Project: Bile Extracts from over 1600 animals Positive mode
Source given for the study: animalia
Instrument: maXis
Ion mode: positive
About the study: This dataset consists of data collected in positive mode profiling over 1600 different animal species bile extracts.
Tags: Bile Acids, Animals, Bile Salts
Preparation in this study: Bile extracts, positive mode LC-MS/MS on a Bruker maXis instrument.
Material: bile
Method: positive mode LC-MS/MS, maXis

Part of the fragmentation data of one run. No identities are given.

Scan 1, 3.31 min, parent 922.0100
Mass	intensity [%]
922.0213	100
301.1195	16
302.0925	7
341.1241	6
255.1156	6
175.1151	5
323.0835	4
677.9459	4
319.1349	4
283.0952	4

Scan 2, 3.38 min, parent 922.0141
Mass	intensity [%]
922.0104	100
622.0054	7
789.9990	7
603.8193	4
606.0467	4
677.9869	3
196.0680	3
229.0828	3
685.0824	3
648.4244	3

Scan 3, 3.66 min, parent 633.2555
Mass	intensity [%]
255.1129	100
301.1182	57
256.1186	19
283.1071	16
302.1223	15
257.1236	6
241.1020	5
227.1107	5
257.1000	4
284.1164	4

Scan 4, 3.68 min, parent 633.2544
Mass	intensity [%]
255.1126	100
301.1172	82
283.1075	27
256.1155	17
302.1195	13
241.0965	8
257.1234	5
284.1107	4
227.1190	3
242.1016	2

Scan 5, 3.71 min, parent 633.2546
Mass	intensity [%]
255.1133	100
301.1153	79
283.1070	36
256.1147	20
302.1208	15
241.0986	10
257.1275	5
284.1093	5
227.0838	5
242.1057	4

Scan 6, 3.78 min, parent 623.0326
Mass	intensity [%]
540.0051	100
623.0302	88
477.9890	37
558.0161	32
475.9956	25
455.9870	22
393.9709	18
415.9734	15
413.9773	15
541.0058	12

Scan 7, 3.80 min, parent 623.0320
Mass	intensity [%]
540.0046	100
623.0316	89
477.9890	39
558.0153	33
393.9716	23
475.9931	23
455.9862	22
413.9748	18
415.9720	15
541.0126	13

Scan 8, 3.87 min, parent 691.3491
Mass	intensity [%]
462.2640	100
337.2473	35
463.2617	24
208.0642	23
319.2468	20
209.1241	17
126.0254	15
363.1245	15
480.2744	14
159.1192	13

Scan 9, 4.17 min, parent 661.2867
Mass	intensity [%]
255.1127	100
315.1325	53
283.1071	47
256.1160	15
316.1364	10
241.0974	9
284.1095	9
227.1183	3
301.1174	2
257.1204	2

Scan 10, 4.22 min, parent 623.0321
Mass	intensity [%]
540.0051	100
623.0320	97
477.9897	40
558.0176	34
393.9700	23
475.9921	22
455.9856	18
415.9696	15
413.9779	13
331.9530	13

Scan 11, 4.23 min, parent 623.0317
Mass	intensity [%]
540.0059	100
623.0319	87
477.9884	36
558.0179	32
393.9706	25
475.9946	23
455.9855	22
413.9761	14
415.9729	13
331.9532	13

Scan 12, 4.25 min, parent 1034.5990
Mass	intensity [%]
462.2662	100
480.2761	64
516.2982	32
463.2696	31
481.2791	21
498.2869	16
517.3003	10
464.2673	9
482.2793	7
337.2517	7

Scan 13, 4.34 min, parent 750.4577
Mass	intensity [%]
464.2809	100
465.2845	30
482.2926	12
466.2829	9
483.2970	4
339.2670	3
500.3013	2

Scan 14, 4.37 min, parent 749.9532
Mass	intensity [%]
464.2810	100
465.2849	30
482.2921	13
466.2818	9
483.2962	4
339.2674	4
500.3009	2

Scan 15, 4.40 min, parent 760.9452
Mass	intensity [%]
464.2823	100
522.2852	62
465.2831	29
504.2739	25
486.2670	23
523.2882	18
482.2937	14
505.2772	9
466.2810	9
487.2632	6

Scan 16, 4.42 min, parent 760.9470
Mass	intensity [%]
464.2809	100
522.2858	69
465.2842	34
504.2741	27
486.2630	23
523.2891	20
482.2872	13
466.2804	9
487.2664	9
505.2802	8

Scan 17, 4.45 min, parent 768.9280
Mass	intensity [%]
464.2826	100
465.2852	29
482.2909	11
522.2826	10
466.2809	9
502.2293	9
504.2741	8
523.2846	5
201.1678	5
486.2657	4

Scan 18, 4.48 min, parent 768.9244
Mass	intensity [%]
464.2794	100
465.2857	31
522.2860	17
482.2952	8
502.2318	8
466.2817	7
504.2718	6
486.2729	5
201.1614	4
523.2837	4

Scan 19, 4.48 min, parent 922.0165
Mass	intensity [%]
922.0100	100
464.2841	10
465.2876	5
677.9581	3
345.1494	2
270.8443	2
677.9172	2
450.1432	2
382.9772	2
208.0196	2

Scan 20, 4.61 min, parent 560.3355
Mass	intensity [%]
464.2822	100
465.2729	30
339.2658	25
201.1636	23
215.1796	19
175.1551	17
208.0635	14
340.2721	14
161.1304	11
126.0180	11

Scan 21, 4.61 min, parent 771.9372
Mass	intensity [%]
464.2822	100
522.2860	55
465.2829	38
504.2702	18
523.2887	18
466.2808	13
486.2624	11
482.2909	10
339.2639	8
502.2232	7

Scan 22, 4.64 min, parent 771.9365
Mass	intensity [%]
464.2807	100
522.2858	65
465.2875	38
504.2734	21
523.2861	19
466.2812	16
486.2589	15
502.2345	11
505.2781	10
487.2698	8

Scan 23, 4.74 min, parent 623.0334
Mass	intensity [%]
540.0047	100
623.0323	99
558.0161	39
477.9907	39
475.9909	27
455.9879	22
415.9716	22
393.9708	21
413.9804	17
331.9542	14

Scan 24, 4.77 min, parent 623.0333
Mass	intensity [%]
623.0312	100
540.0052	92
477.9870	37
558.0157	31
393.9680	25
475.9946	25
455.9884	19
541.0073	13
415.9700	12
331.9550	12

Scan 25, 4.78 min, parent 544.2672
Mass	intensity [%]
544.2681	100
542.2516	4
251.1864	3
526.2528	3
538.2320	2
201.1672	2
462.3244	2
157.1056	2
527.2635	2
446.2875	2

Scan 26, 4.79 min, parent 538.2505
Mass	intensity [%]
538.2518	100
520.2434	19
502.2400	11
521.2468	8
148.0039	6
520.1633	5
503.2448	5
521.2084	5
285.1263	4
520.3039	4

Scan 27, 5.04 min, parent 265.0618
Mass	intensity [%]
189.0294	100
265.0613	53
153.0685	31
152.0649	27
233.0399	22
171.0225	12
190.0376	12
188.9957	10
170.0776	7
161.0381	7

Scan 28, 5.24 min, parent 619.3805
Mass	intensity [%]
540.0070	100
199.0224	51
558.0173	39
477.9893	38
475.9952	25
393.9713	22
455.9861	20
413.9793	16
415.9725	14
331.9509	10

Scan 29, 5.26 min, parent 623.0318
Mass	intensity [%]
540.0055	100
623.0301	87
477.9875	45
558.0142	37
455.9812	28
475.9945	25
393.9702	24
413.9781	23
331.9540	16
541.0089	14

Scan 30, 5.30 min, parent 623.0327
Mass	intensity [%]
540.0070	100
623.0311	100
477.9868	47
558.0143	32
475.9921	25
393.9680	23
455.9878	19
415.9706	16
331.9532	15
413.9778	15
